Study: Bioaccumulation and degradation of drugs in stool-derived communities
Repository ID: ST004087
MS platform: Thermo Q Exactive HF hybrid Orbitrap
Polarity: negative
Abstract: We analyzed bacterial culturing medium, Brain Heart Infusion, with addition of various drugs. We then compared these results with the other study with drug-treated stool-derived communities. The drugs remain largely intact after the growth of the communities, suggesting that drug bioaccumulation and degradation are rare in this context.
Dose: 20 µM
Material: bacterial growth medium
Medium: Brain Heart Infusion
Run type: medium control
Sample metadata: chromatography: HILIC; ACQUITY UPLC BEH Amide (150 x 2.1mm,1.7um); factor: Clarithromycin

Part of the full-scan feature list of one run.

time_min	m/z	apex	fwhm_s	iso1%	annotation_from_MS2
2.58	453.200	2.1e6	3	22
2.58	128.035	2.1e8	2	5
2.58	308.099	1.0e8	2	12
2.58	129.038	1.2e7	2	13
2.58	119.034	9.0e6	3	4	C4H7O4-
2.58	105.018	7.7e6	1	2
2.58	279.060	4.8e6	2	9
2.58	293.049	4.2e6	3	10
2.58	163.061	3.9e6	2	7
2.58	310.115	2.8e6	2	14
2.58	285.083	2.6e6	2	-
2.58	229.083	2.1e6	3	13
2.58	146.045	1.8e6	2	-
2.58	299.098	1.5e6	2	-
2.59	179.056	3.6e7	3	7
2.59	149.045	6.7e6	2	4
2.59	397.183	6.4e6	2	17
2.59	215.033	3.2e6	2	-
2.59	227.960	3.0e6	2	-
2.59	251.104	1.7e6	2	14
2.59	292.140	1.7e6	3	19
2.59	385.210	1.6e6	3	-
2.60	257.078	3.2e7	2	10	C10H13N2O6-
2.60	217.119	2.4e7	2	8	C9H17N2O4-
2.60	133.013	1.8e7	2	4	C4H5O5-
2.60	318.167	4.3e6	2	13
2.60	330.167	4.2e6	2	17
2.60	116.928	3.7e6	2	-
2.60	174.040	3.2e6	2	-
2.60	288.157	3.1e6	2	12
2.60	301.152	2.7e6	2	-
2.60	344.183	2.5e6	2	-
2.60	147.029	2.4e6	2	-
2.60	249.091	2.4e6	2	20
2.60	328.115	2.3e6	2	-
2.60	293.115	2.1e6	2	14
2.60	682.379	2.1e6	2	24
2.60	182.996	2.0e6	2	-
2.60	440.252	1.8e6	2	25
2.60	175.024	1.7e6	2	-
2.60	205.065	1.5e6	2	-
2.60	231.932	6.5e6	3	-
2.60	260.133	3.5e6	4	-
2.60	186.040	2.8e6	2	-
2.60	177.040	2.5e6	3	8
2.60	342.167	2.0e6	2	14	C15H24N3O6-
2.61	135.029	1.3e7	2	4
2.62	243.062	2.3e7	2	9	C9H11N2O6-
2.62	173.093	1.8e7	2	8
2.62	215.067	1.6e7	2	9
2.62	185.093	1.5e6	2	9	C8H13N2O3-
2.63	259.130	2.9e7	4	-
2.65	91.003	3.8e6	7	-
2.65	256.094	5.9e6	3	10
2.65	426.236	4.0e6	2	21
2.65	672.337	3.4e6	3	36
2.65	232.046	1.8e6	2	9
2.66	258.146	8.3e6	3	13
2.66	112.985	7.3e6	3	-
2.66	130.087	2.9e6	32	-	C6H12NO2-
2.66	383.059	2.6e6	3	14
2.66	293.049	2.0e6	3	11
2.66	237.088	1.9e6	3	13
2.66	173.009	1.8e6	6	-
2.66	397.183	1.6e6	2	20
2.66	235.076	1.5e6	3	-
2.67	179.056	2.5e8	2	7
2.67	359.120	2.9e7	2	14
2.67	174.077	2.4e7	2	7	C7H12NO4-
2.67	203.103	8.6e6	2	-
2.67	274.141	2.3e6	5	10
2.67	161.045	1.9e6	3	-
2.67	87.008	1.8e6	5	-
2.67	191.019	3.0e8	6	7	Citric acid, C6H8O7 [M-H]-
2.67	111.008	1.0e7	6	6
2.67	88.039	3.9e6	3	-
2.67	213.007	3.4e6	2	-	C5H9O7S-
2.67	230.114	3.3e6	2	8
2.67	277.086	2.8e6	2	11
2.67	116.071	2.1e6	13	-
2.67	425.178	1.7e6	2	-
2.68	165.040	1.3e7	3	5	C5H9O6-
2.68	342.167	8.7e6	3	16	C15H24N3O6-
2.68	290.088	5.0e6	9	14	C11H16NO8-
2.68	301.152	4.6e6	3	12	C12H21N4O5-
2.69	242.078	4.0e6	2	8
2.69	316.151	3.6e6	4	15	C13H22N3O6-
2.69	386.121	2.5e6	2	18
2.69	304.152	2.4e6	3	15
2.70	244.130	1.5e7	3	10	C10H18N3O4-
2.70	267.146	3.4e6	3	15
2.70	288.157	2.2e6	2	16
2.70	339.033	1.5e6	3	-
2.71	118.050	1.1e8	2	5	C4H9NO3 [M-H]-
2.71	245.114	3.2e7	2	11	C10H17N2O5-
2.71	215.103	3.3e6	2	11
2.71	74.024	2.6e6	2	-
2.71	191.011	1.6e6	7	-
2.72	138.970	7.4e6	2	-
2.72	442.231	3.9e6	3	25
2.72	304.034	3.0e6	2	10
2.72	346.162	2.4e6	6	19
2.72	232.046	2.2e6	2	-
2.72	231.099	2.1e7	3	10	C9H15N2O5-
2.72	112.985	7.9e6	3	-
2.72	159.077	6.1e6	2	6
2.73	203.103	1.0e7	2	9
2.73	344.040	4.8e6	2	9
2.73	302.136	2.3e6	4	16
2.74	388.173	2.6e6	3	15	C16H26N3O8-
2.74	318.167	1.7e6	2	-
2.74	364.199	1.2e7	3	19	C17H26N5O4-
2.75	260.125	9.2e6	3	12	C10H18N3O5-
2.75	580.311	2.1e6	3	30
2.76	228.099	6.7e6	2	12	C9H14N3O4-
2.76	91.003	3.7e6	4	4
2.76	558.279	3.0e6	2	28
2.76	655.259	2.8e6	3	33
2.76	243.099	2.8e6	3	14
2.77	112.985	6.3e6	5	-
2.77	387.115	2.4e6	2	16
2.77	332.147	3.5e6	5	13	C13H22N3O7-
2.77	91.003	3.4e6	3	4
2.77	463.151	2.6e6	2	20
2.78	164.038	1.1e7	3	-	Methionine sulfoxide, C5H11NO3S [M-H]-
2.78	345.178	5.3e6	3	15
2.79	265.094	4.8e6	2	13
2.79	346.056	4.0e6	2	11	3'-AMP, C10H14N5O7P [M-H]-
2.79	230.114	1.8e6	2	11	C9H16N3O4-
2.79	302.101	1.7e7	2	10	C9H21NO8P-
2.79	145.061	1.3e7	2	5	C5H9N2O3-
2.79	242.080	2.5e6	2	-
2.79	286.189	2.4e6	5	-	C12H24N5O3-
2.80	361.138	2.5e6	2	-
2.80	245.043	1.8e6	2	-
2.80	475.205	1.8e6	2	21
2.81	104.034	6.7e7	2	3	C3H6NO3-
2.81	189.088	8.2e6	2	8
2.81	256.130	4.5e6	2	11
2.81	242.115	4.4e6	2	12
2.81	267.146	3.8e6	3	14
2.81	102.055	2.3e6	2	-
2.81	107.053	1.8e6	2	-
2.81	74.024	1.7e6	2	-
2.82	323.029	6.6e6	2	11
2.82	258.182	5.9e6	4	12	C12H24N3O3-
2.82	190.072	3.5e6	3	13	C7H12NO5-
2.82	190.972	3.4e6	12	5
2.82	196.976	2.2e6	2	-
2.82	213.007	2.1e6	2	-
2.82	131.045	4.5e7	2	4
2.82	195.051	1.5e7	3	6	C6H12O7 [M-H]-
2.82	360.142	5.1e6	2	-
2.82	113.035	3.6e6	2	-
2.82	114.019	1.9e6	3	-
2.82	288.120	1.7e6	4	-
2.83	146.045	3.3e8	2	6	C5H8NO4-
2.83	128.035	1.7e7	2	5
2.83	102.055	1.4e7	2	4
2.83	227.115	3.9e6	2	11	C9H15N4O3-
2.83	149.064	2.1e6	2	-
2.83	618.263	1.7e6	2	25
2.83	219.098	7.1e6	2	8
2.83	112.985	6.0e6	7	-
2.83	91.003	3.5e6	3	-
2.83	191.070	2.8e6	3	-
2.83	190.973	2.5e6	2	7
2.84	214.048	1.7e7	2	5	C5H13NO6P-
2.84	217.083	1.4e7	2	9	C8H13N2O5-
2.84	228.099	1.9e6	2	-
2.85	395.205	1.7e6	5	25
2.86	168.981	1.2e7	2	3
2.86	225.061	1.0e7	2	9
2.86	359.157	8.5e6	2	17	C14H23N4O7-
2.86	488.162	2.5e6	2	20
2.86	556.165	2.3e6	2	-
2.86	550.216	2.1e6	2	28
2.86	175.072	6.8e6	3	6	C6H11N2O4-
2.86	203.067	5.0e6	3	8	C7H11N2O5-
2.86	243.018	2.6e6	2	-	C6H11O8S-
2.86	461.189	2.5e6	2	18
2.87	387.115	4.9e7	2	14
2.87	455.102	2.6e6	2	15
2.87	517.189	2.1e6	2	18
2.88	247.094	6.5e6	3	11
2.88	216.099	2.4e6	2	7	Alanyl-l-glutamine, C8H15N3O4 [M-H]-
2.88	524.248	1.8e6	2	26
2.88	404.105	1.7e6	2	10
2.88	444.229	1.7e6	3	25
2.89	132.029	2.7e7	2	16	C4H6NO4-
2.89	205.083	5.1e6	2	9
2.89	474.147	4.0e6	2	-
2.89	233.078	4.0e6	2	7	C8H13N2O6-
2.89	346.126	1.5e6	2	16
2.90	96.969	1.6e7	2	-
2.90	244.167	2.9e6	4	13
2.90	317.147	2.2e6	2	12
2.90	132.029	9.6e7	2	4	C4H6NO4-
2.90	88.039	4.0e6	2	-
2.90	91.003	3.5e6	4	-
